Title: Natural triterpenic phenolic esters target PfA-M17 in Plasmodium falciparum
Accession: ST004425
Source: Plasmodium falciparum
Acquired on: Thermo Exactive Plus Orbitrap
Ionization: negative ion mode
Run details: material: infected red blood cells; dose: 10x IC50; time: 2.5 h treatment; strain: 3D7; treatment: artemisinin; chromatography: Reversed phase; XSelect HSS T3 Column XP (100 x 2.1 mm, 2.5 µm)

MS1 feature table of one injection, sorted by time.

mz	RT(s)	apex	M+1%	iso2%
232.118	445	4.3e5	-	-
216.159	445	3.8e5	-	-
454.974	445	1.8e6	6	3
327.167	445	1.5e6	13	-
202.144	445	1.1e6	13	-
236.076	445	8.2e5	9	-
127.039	445	5.0e5	-	-
228.159	445	4.7e5	11	-
285.253	445	4.4e5	17	-
153.103	445	4.3e5	-	-
214.180	445	4.0e5	-	-
348.193	446	1.1e6	16	-
290.151	446	5.9e5	-	-
519.050	446	5.2e5	13	-
383.230	446	5.1e5	19	-
334.177	446	3.9e5	-	-
89.024	446	3.5e6	-	-
314.904	446	2.6e6	-	-
174.946	446	2.3e6	-	-
193.034	446	2.3e6	-	-
139.980	446	1.3e6	-	-
220.942	446	1.1e6	-	-
178.951	446	5.8e5	-	-
272.932	446	5.3e5	-	-
510.857	446	5.1e5	-	-
412.880	447	1.4e6	-	-
372.080	447	1.4e6	9	-
198.917	447	1.3e6	-	-
158.118	447	1.3e6	10	-
122.975	447	1.3e6	-	-
378.980	447	5.0e5	-	-
298.930	448	5.1e5	-	-
402.090	448	2.9e6	13	3
174.956	448	2.1e6	-	-
164.956	448	1.8e6	-	-
119.034	448	1.4e6	5	42
116.928	448	1.1e6	-	-
187.000	448	7.8e5	-	-
146.045	448	6.0e5	12	-
127.001	449	1.6e6	-	-
201.016	449	1.3e6	-	-
101.024	449	1.1e6	-	-
260.974	449	1.1e6	5	-
429.056	449	9.5e5	13	-
251.069	449	9.4e5	7	-
326.095	449	8.2e5	14	-
222.998	449	8.1e5	-	-
341.024	449	7.1e5	9	-
211.000	449	6.3e5	-	-
208.982	449	4.4e5	-	-
222.978	449	3.8e5	-	-
155.001	449	3.1e6	3	4
219.086	449	1.2e6	10	-
223.019	449	1.2e6	8	-
185.042	449	8.9e5	7	-
226.144	449	7.6e5	-	-
159.065	449	6.2e5	-	-
128.035	449	6.1e5	-	-
229.082	449	5.4e5	11	-
171.027	449	5.0e5	-	-
201.024	449	4.7e5	18	18
290.087	450	1.3e6	11	-
217.002	450	9.2e5	7	-
132.946	450	3.4e6	-	-
154.927	450	3.3e6	-	-
289.032	450	2.4e6	9	-
156.924	450	1.1e6	-	-
321.230	450	8.8e5	17	35
173.056	450	6.7e5	-	-
326.063	451	1.4e6	13	34
195.042	451	1.3e6	7	34
116.972	451	1.1e6	-	-
134.943	451	1.1e6	-	-
272.088	451	1.1e6	12	-
265.167	451	9.5e5	12	30
211.073	451	8.6e5	8	36
284.154	451	6.7e5	13	66
249.173	451	5.7e5	14	30
197.058	451	4.1e5	-	-
118.969	451	3.7e5	-	-
216.092	452	2.5e6	8	68
250.157	452	6.4e5	13	31
134.894	452	1.2e6	-	-
92.927	452	9.2e5	-	-
214.112	452	3.7e5	10	65
197.807	453	3.4e6	2	47
195.810	453	2.8e6	2	1
204.091	453	1.1e6	9	-
94.925	453	6.4e5	-	-
87.045	454	4.0e6	-	-
260.153	454	8.0e5	-	-
87.045	455	3.9e6	-	-
229.011	455	1.0e6	6	2
146.045	455	8.1e5	-	-
146.045	458	2.4e6	6	1
132.946	458	1.4e6	-	-
290.087	460	4.2e5	11	-
260.153	463	2.1e6	14	-
195.810	467	2.5e6	2	-
199.804	467	1.4e6	-	-
233.077	467	1.2e6	8	-
268.982	467	1.0e6	3	-
206.982	467	6.9e5	-	-
228.964	467	6.4e5	-	-
179.055	468	3.3e6	7	-
157.025	468	2.3e6	5	-
187.041	468	9.9e5	7	-
343.018	468	7.2e5	8	-
239.043	468	6.6e5	9	27
137.022	468	4.6e5	-	-
201.037	469	4.1e6	6	2
141.016	469	4.0e6	-	-
134.894	469	1.4e6	-	-
203.066	469	1.3e6	8	-
146.982	469	3.5e6	4	37
187.000	469	2.3e6	3	-
132.946	469	1.4e6	-	-
119.034	469	7.4e5	-	-
261.037	469	6.0e5	6	-
200.097	470	4.0e6	-	-
128.035	470	2.1e6	-	-
122.975	470	1.3e6	2	-
103.040	471	2.3e6	-	-
94.980	472	5.3e5	-	-
216.092	473	2.7e6	10	71
144.029	473	2.5e6	-	-
194.945	473	6.2e5	-	-
286.151	473	5.5e5	-	-
152.001	474	5.7e5	-	-
129.038	474	3.9e6	2	-
164.011	474	2.7e6	5	35
144.029	475	4.0e6	6	1
126.019	475	2.5e6	5	8
226.011	475	1.1e6	5	-
250.157	475	4.7e5	-	-
185.993	476	1.4e6	5	32
210.037	476	1.1e6	7	-
128.037	476	4.8e5	15	-
116.972	477	1.9e6	-	-
265.168	478	8.1e5	12	32
146.045	478	4.2e5	-	-
156.924	479	6.6e5	-	-
284.154	479	7.8e5	15	-
154.927	480	1.9e6	-	-
321.230	480	1.0e6	-	-
116.972	480	2.0e6	-	-
325.114	480	1.2e6	14	-
267.064	481	1.3e6	-	-
319.042	481	6.0e5	8	-
287.051	482	9.7e5	10	-
246.977	482	6.5e5	-	-
252.172	482	4.6e5	-	-
370.008	483	5.0e5	11	29
290.042	483	4.6e5	10	-
334.032	483	3.0e6	11	2
211.000	483	1.0e6	6	-
159.102	484	3.8e5	-	-
110.985	485	3.5e6	-	-
116.928	486	7.4e5	-	-
168.943	486	9.0e5	-	-
154.991	486	6.0e5	-	-
192.987	487	8.3e5	-	-
116.972	490	2.5e6	-	-
92.927	490	1.6e6	-	-
198.975	490	4.1e5	-	-
162.995	492	4.6e5	-	-
160.998	493	1.4e6	-	-
195.042	494	2.0e6	-	-
94.925	494	9.6e5	-	-
118.969	494	8.9e5	-	-
197.039	494	6.7e5	-	-
247.092	496	3.5e6	10	2
116.972	496	2.3e6	-	-
196.091	496	6.2e5	-	-
283.069	496	3.7e5	-	-
211.073	497	2.4e6	-	-
265.049	497	8.3e5	9	-
289.032	500	1.6e6	8	2
213.070	500	7.9e5	9	-
251.069	500	4.6e5	9	-
194.094	501	1.7e6	-	-
259.021	502	2.3e6	7	-
171.006	502	9.8e5	-	-
89.024	502	3.3e6	-	-
239.058	502	6.3e5	13	30
285.084	502	4.1e5	14	-
217.082	504	1.0e6	8	-
114.895	504	4.6e5	-	-
116.893	504	3.8e5	-	-
328.057	510	6.3e5	10	-
205.982	511	8.4e5	-	-
160.061	512	7.5e5	7	-
178.972	514	2.2e6	-	-
150.055	514	4.3e5	-	-
215.032	514	3.9e5	-	-
217.002	515	2.4e6	-	-
127.001	515	2.0e6	4	-
299.005	517	3.7e5	-	-
321.075	518	3.8e5	14	-
223.019	519	3.7e6	-	-
